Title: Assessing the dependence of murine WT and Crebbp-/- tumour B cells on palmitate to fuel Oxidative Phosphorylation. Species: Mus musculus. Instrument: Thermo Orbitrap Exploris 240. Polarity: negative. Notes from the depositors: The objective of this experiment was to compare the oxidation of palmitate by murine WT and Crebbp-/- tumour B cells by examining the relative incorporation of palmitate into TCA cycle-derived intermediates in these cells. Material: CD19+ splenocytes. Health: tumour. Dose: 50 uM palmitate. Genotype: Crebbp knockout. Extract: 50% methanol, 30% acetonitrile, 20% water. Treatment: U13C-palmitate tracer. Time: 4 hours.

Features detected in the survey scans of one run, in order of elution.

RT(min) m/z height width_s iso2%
21.24 313.286 6.7e4 24 -
21.28 74.025 8.9e4 19 -
21.29 166.058 5.2e4 28 -
21.32 469.012 3.6e4 132 -
21.43 166.051 3.9e4 5 -
21.48 76.988 1.3e5 8 -
21.50 149.108 7.2e5 8 -
21.61 74.025 8.2e4 7 -
21.72 74.025 7.9e4 6 -
21.75 165.058 1.1e5 22 -
21.79 74.025 9.1e4 11 -
21.84 73.030 5.0e5 30 -
21.92 149.108 6.8e5 22 -
21.97 165.058 1.1e5 16 -
22.00 166.051 4.1e4 27 -
22.03 74.025 1.0e5 13 -
22.09 106.041 1.6e5 4 -
22.14 165.058 1.1e5 15 -
22.17 106.041 1.5e5 4 -
22.24 74.025 9.0e4 23 -
22.32 106.041 1.4e5 10 -
22.38 76.988 5.5e4 4 -
22.40 169.098 7.2e5 5 -
22.40 149.108 6.4e5 4 -
22.48 149.108 6.5e5 4 -
22.51 165.058 1.1e5 8 -
22.57 165.058 1.1e5 9 -
22.60 237.124 6.8e5 11 -
22.62 149.108 6.5e5 11 -
22.70 76.988 4.4e4 12 -
22.74 149.108 6.4e5 9 -
22.76 165.058 1.2e5 7 -
22.81 106.041 1.1e5 5 -
22.93 149.108 5.8e5 9 -
